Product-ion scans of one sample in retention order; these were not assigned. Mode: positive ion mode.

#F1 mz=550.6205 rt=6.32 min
>30%:
550.626
10-30%:
298.350
<10%:
299.349	386.981	438.442	300.363	176.152	70.067	499.319	332.101	277.112	475.204	518.326	230.036	326.399	202.047	342.142	527.538	297.331	71.084	376.384	207.052	278.908	465.487	547.353	454.944	477.096

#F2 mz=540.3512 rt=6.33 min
>30%:
540.358
<10%:
309.129	155.097	247.937	276.158	441.222	436.216	152.071	254.057	508.476	123.117	223.158	282.271	537.374	284.095	169.167	419.211	437.255	336.349	259.141	448.819

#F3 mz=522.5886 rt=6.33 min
>30%:
298.344	519.340	377.262
10-30%:
312.298	265.096	283.268	339.988	299.357	441.316

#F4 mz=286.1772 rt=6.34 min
>30%:
272.202	273.218	175.062	188.068	258.188	186.053
10-30%:
201.079	174.060	200.076	259.193	199.077	187.060	231.159	217.141	245.181	198.098	123.040	183.175	162.056	240.210	274.170	122.100	184.073

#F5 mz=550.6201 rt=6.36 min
>30%:
550.625
10-30%:
298.347
<10%:
296.332	332.217	250.180	283.257	314.114	233.071	299.340	518.833	244.128	460.289	513.923	246.163	548.357	518.340	297.331	298.134	548.605

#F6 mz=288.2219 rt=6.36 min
>30%:
286.179	272.203	273.204	175.065	185.077
10-30%:
202.089	230.150	189.079	172.073	188.068	186.060	153.987	231.168	257.175	204.090	258.205	130.065	147.071	146.064	216.160	200.094
<10%:
174.063

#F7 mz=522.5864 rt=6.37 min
>30%:
298.346	270.313	519.303	189.088	155.033	242.011	422.409	520.454
10-30%:
498.393	346.304	519.865	228.106	519.630	518.456

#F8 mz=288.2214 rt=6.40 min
>30%:
286.178	175.065	272.202	186.056	188.074	273.207	146.060
10-30%:
217.141	200.076	121.102	187.057	274.217	245.183	202.092	231.158	232.167	147.068	177.067	159.073	162.055	183.062	191.082	189.079	258.182	204.099	154.066	203.153	219.184

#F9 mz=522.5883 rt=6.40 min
>30%:
519.302	270.313	520.305	298.353	299.346	268.291	422.388	152.056	394.325	297.342	480.212	300.170	333.228	153.134	271.306	326.283
10-30%:
84.081	406.210	219.184	425.301

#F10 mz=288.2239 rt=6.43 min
>30%:
288.226	272.201	286.180
10-30%:
175.063	186.056	273.206	188.068
<10%:
159.064	258.185	184.073	86.091	216.137	154.067	214.081	231.168	147.067	232.162	176.076	246.183	187.060	230.156	200.058	198.089

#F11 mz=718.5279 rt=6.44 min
>30%:
577.519	578.523
10-30%:
265.252	109.098	575.499	339.288	448.333
<10%:
85.102	95.086	313.219	387.281	251.189	494.303	462.287	239.246	308.289	163.153	478.573	135.115	337.266	137.137	166.163	240.241	283.292	341.317	455.270	79.050	165.170

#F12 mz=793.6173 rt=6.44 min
>30%:
221.175	250.180	406.326	94.025
10-30%:
266.172	192.136	150.089	222.180	81.017	236.166	178.124	362.292	251.182	335.081	206.159	179.121	570.504	252.180	303.229
<10%:
513.086	520.446	257.236	282.100	568.418	350.230	248.168	361.351	513.230

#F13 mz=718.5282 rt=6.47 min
>30%:
577.518	578.525
10-30%:
265.255	313.270
<10%:
239.240	579.537	165.162	137.063	227.836	135.114	229.195	260.168	647.082	221.228	147.113	314.278	424.197	658.760	71.078	95.085	293.278	301.212	379.270	198.053	222.224	339.289	227.144	282.269

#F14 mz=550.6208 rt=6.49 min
>30%:
550.625
10-30%:
298.346
<10%:
299.350	260.168	331.219	295.093	110.983	323.250	164.205	306.199	497.234	100.053	379.133	289.220	441.395	142.123	356.027	410.228	220.166	346.684	548.598	379.411	449.359	548.129	272.168	284.191	257.246	349.216

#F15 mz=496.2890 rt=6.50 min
>30%:
496.290
10-30%:
494.549
<10%:
339.329	145.094	288.191	396.378	453.299	480.247	494.303	309.118	275.152	195.139	381.308	409.234	102.090	298.343	270.320

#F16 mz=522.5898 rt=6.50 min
>30%:
522.597
10-30%:
519.311
<10%:
298.358	270.320	520.300	389.228	422.388	243.126	267.905	508.245	159.139	271.324	282.271	296.320	365.311	211.125	387.256	371.268	145.048	518.296	268.296	480.291	176.067	198.097

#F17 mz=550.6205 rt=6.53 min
>30%:
298.350	299.352
10-30%:
296.331	71.084	299.007	163.120	349.236	548.804	241.198
<10%:
355.198	548.311	135.122	236.127	286.204	295.181	300.361	435.257	87.046	331.236	348.360	501.928	506.494	266.134	295.323	249.183	507.327	509.396	547.487

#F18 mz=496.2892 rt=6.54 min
>30%:
496.290	494.560
10-30%:
172.115	242.279	156.130	259.223	478.573
<10%:
188.107	113.061	283.139	329.157	483.059	270.331	181.917	494.700	325.191	257.267	311.139	359.222	257.154	437.308

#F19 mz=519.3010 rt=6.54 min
>30%:
519.305	228.116	339.259	123.117	468.075	298.345	430.351	235.198	285.224	360.370	477.458	387.294
10-30%:
276.242

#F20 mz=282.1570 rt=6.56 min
>30%:
226.097	282.157
10-30%:
120.059	97.060	183.071
<10%:
123.081	133.070	155.073	212.099	198.103	205.193	158.160	79.056	105.068	148.112	181.084	228.106	163.138	135.077	166.154	199.092	143.044	239.134	121.067	170.088	205.075	227.103	267.133

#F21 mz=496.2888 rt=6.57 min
>30%:
496.294
10-30%:
494.561
<10%:
269.116	270.310	467.330	156.130	478.461	318.250	355.101	493.314	475.287	116.056	285.019	455.269	286.053	395.148	100.072	325.185	330.128	396.353

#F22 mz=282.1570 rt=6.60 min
>30%:
226.096
10-30%:
120.057	266.130	183.068	235.090	105.061
<10%:
107.044	176.101	71.084	135.114	240.160	102.084	119.090	172.164	121.095	227.087	221.123	227.858

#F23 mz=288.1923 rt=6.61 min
>30%:
286.181	175.059	186.059
10-30%:
189.079	147.067	188.076	187.054	202.092	156.074	214.155	104.097	146.054	201.074	192.061	286.301	148.076	200.076	118.056	285.298	155.073	230.161
<10%:
258.187	183.062	198.124	273.210	174.217

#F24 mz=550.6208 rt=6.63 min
>30%:
550.626
10-30%:
298.347
<10%:
511.308	296.338	299.343	144.083	295.224	274.180	373.889	235.139	535.959	243.132	115.960	240.002	306.858	351.184	453.408	470.256	213.167	461.232	313.199	547.605	548.593	177.168	419.301	507.297

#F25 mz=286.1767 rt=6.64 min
>30%:
186.058	175.063
10-30%:
284.303	159.079	188.075	187.058	200.067	174.085	199.103	284.195	172.081	198.088	162.055	147.074	117.054
<10%:
146.071	157.087	212.117	109.098	160.073	258.095	179.043	184.084

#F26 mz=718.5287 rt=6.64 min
>30%:
577.513
10-30%:
578.525	265.253	239.235	308.289
<10%:
247.238	340.293	262.176	153.130	390.259	282.299	314.283	339.223	367.007	480.372	110.105	237.225	108.088	163.152	715.557	358.279	579.529	580.778

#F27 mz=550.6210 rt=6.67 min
>30%:
550.626
10-30%:
298.350
<10%:
299.350	511.299	297.334	432.455	296.335	336.225	483.689	234.211	477.345	522.731	529.309	537.672	548.307	548.619	275.109	439.397	495.749	481.281	298.728	457.734	479.255	547.632	149.060	281.169	324.282

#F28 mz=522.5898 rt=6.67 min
>30%:
522.595
<10%:
270.312	479.263	298.347	480.339	296.343	266.737	286.193	367.141	288.213	161.098	186.128	297.231	378.773	268.291	481.393	519.312	237.225	342.129	481.295	506.393	242.169	399.264	165.063	243.192	298.772	347.063	259.233

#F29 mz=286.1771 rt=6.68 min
>30%:
186.057	175.063
10-30%:
188.068	284.158	187.054	214.099	130.065	272.199	268.291	162.055	284.294	184.088	254.147	159.072	176.075	193.070	148.073	258.023	93.058
<10%:
178.137	212.117

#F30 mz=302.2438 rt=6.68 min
>30%:
302.247
10-30%:
286.212	287.229	212.232
<10%:
229.021	147.059	300.205	229.089	260.137	175.067	215.135	230.156	203.099	245.174	161.067

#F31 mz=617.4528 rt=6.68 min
>30%:
617.460
10-30%:
244.147	376.816	140.071	507.254	541.373	190.132
<10%:
533.306	460.712	431.356	615.433	615.629	264.162	574.156	212.136

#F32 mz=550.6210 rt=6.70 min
>30%:
550.625
10-30%:
298.347
<10%:
511.277	299.351	300.350	296.332	541.863	257.133	548.610	247.154	144.083	489.298	451.496	339.999

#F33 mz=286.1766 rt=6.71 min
>30%:
286.179
10-30%:
175.064	186.051	284.295	144.044	240.229	159.067	214.127	187.060	162.055	168.082	188.057	203.085	230.122	270.194	233.158
<10%:
176.067	201.105	175.188	242.159	186.880

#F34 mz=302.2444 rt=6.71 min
>30%:
302.246
10-30%:
286.219	287.223
<10%:
246.187	186.087	91.055	212.238	242.080	217.141	300.195	298.364	176.067	272.215	288.235	147.067	159.075	259.212	283.976	277.154	188.063	230.161	148.120	287.975

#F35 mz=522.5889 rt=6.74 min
>30%:
522.596
10-30%:
298.345
<10%:
479.264	480.269	270.316	520.576	299.344	406.338	74.054	268.297	190.026	337.090	482.288	498.279	233.168	481.267	519.733	86.091	296.320	270.100	307.137	380.326	436.295	365.336

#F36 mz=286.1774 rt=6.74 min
>30%:
286.180	186.052
10-30%:
147.067	175.065	188.066	198.088	176.078	146.059	202.090	186.145
<10%:
185.077	203.108	174.060	200.103	270.194	273.210	189.075	187.059	249.253	172.072	173.081	284.329	184.072	199.103	161.091	159.076

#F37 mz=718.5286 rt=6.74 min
>30%:
577.521
10-30%:
578.519	282.281	265.256	308.298
<10%:
260.168	313.273	239.235	339.289	151.153	716.457	135.114	590.042	214.136	247.238	259.161	83.084	96.082	309.286	507.268	321.294	579.539	315.278

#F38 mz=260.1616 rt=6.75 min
>30%:
260.165	175.062
10-30%:
147.073	159.067	172.072
<10%:
176.058	186.057	188.070	215.014	162.059	130.997	258.146	146.056

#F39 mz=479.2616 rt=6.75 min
>30%:
479.267
<10%:
310.340	476.399	425.274	437.299	217.150	477.248	457.298	295.027	368.327	439.322	259.161

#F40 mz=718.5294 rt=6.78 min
>30%:
577.515	578.517
10-30%:
313.271	239.231	579.525	265.259	111.118
<10%:
95.085	340.304	553.363	137.130	393.237	326.271	519.225	240.253	454.318	580.513	485.345	96.089	153.126	163.144	314.283	341.210	266.259	109.091	247.244	341.305	408.306

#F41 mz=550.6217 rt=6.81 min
>30%:
550.627
10-30%:
298.345
<10%:
299.350	296.326	548.626	97.102	70.066	503.271	200.247	345.166	548.371	395.211	71.084	189.105	314.202	359.342

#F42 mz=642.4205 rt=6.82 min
>30%:
642.425
10-30%:
283.257	255.226	177.109	250.180	227.086	427.868	633.662	198.115	263.944	640.384	639.408
<10%:
229.137	373.199	168.107	349.192	85.101	99.130	258.054	219.175	376.173	469.330	311.296	364.447	133.085

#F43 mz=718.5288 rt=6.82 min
>30%:
577.516	578.521
10-30%:
265.254	239.236	123.116	81.069
<10%:
135.114	375.790	109.096	313.267	133.085	308.295	307.101	193.141	339.280	579.549	288.181	580.528	155.009	233.168	363.280	250.180	409.144	282.284	122.100	578.235

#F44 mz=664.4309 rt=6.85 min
>30%:
177.114	564.420	144.085	403.428	311.285	355.222	421.223	620.908	495.395	313.358	379.295	342.024	496.249	325.237	415.279	385.252	548.352	221.152	283.268	429.268	477.263	457.312	475.524	639.372	297.232	393.301

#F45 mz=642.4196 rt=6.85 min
>30%:
283.265	177.118	166.097	202.056	341.352	155.089	377.225	429.268	284.267	267.175	362.176	449.292	241.149	345.214	181.050	260.179	283.171	560.343	360.310	463.261	470.340	527.172	554.294
10-30%:
640.412

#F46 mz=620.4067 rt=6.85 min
>30%:
620.412
<10%:
579.531	617.521	308.155	455.202	618.483	417.451	426.235	573.349	395.339	514.386	557.405

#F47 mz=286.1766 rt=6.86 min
>30%:
286.180	186.051	175.060
10-30%:
202.092	147.069	174.052	188.068	200.070	159.065	156.083	172.081
<10%:
84.960	189.068	199.059	253.183	240.229	187.060	212.077	146.065	228.145	284.309	162.056	270.195	130.065	214.109	259.203	284.202	176.067

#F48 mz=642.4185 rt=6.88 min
>30%:
642.425
10-30%:
283.263
<10%:
255.226	215.089	471.335	518.906	574.723	144.075	423.765	605.801	89.062	375.185	133.085	188.099	639.388	312.320	195.139	178.111	469.276	587.383	251.159	313.301	391.193	425.407	613.323	441.289

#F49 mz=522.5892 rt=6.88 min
>30%:
522.596
<10%:
298.345	270.316	275.113	268.312	299.348	71.089	243.133	85.101	133.080	496.340	519.342	483.372	428.475	256.174	271.322	492.350	169.043	416.085	145.064	300.361	481.291

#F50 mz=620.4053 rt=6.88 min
>30%:
620.414
<10%:
144.083	133.085	531.160	239.144	168.107	177.114	273.980	313.346	617.522	337.079	489.920	391.193	599.401	323.217	368.303	550.578	301.179	435.218	528.446	577.186	618.460	309.185	219.144	558.398	497.284	135.085	399.214

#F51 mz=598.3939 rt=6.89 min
>30%:
598.397
<10%:
133.085	242.904	144.075	595.361	265.251	260.158	581.497	289.188	369.221	569.357	123.117	253.295	266.134	283.182	149.130	340.364	523.301	177.104	535.340	583.374	473.316	485.331	596.595	344.192	488.454	156.083	223.147

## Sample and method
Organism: Pseudomonas aeruginosa
Acquired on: microTOF LC
Study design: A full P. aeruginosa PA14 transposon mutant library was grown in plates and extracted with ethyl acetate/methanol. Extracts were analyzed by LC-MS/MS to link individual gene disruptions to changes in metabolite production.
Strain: PA14
Genotype: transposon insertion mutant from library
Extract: ethyl acetate/methanol
Dataset: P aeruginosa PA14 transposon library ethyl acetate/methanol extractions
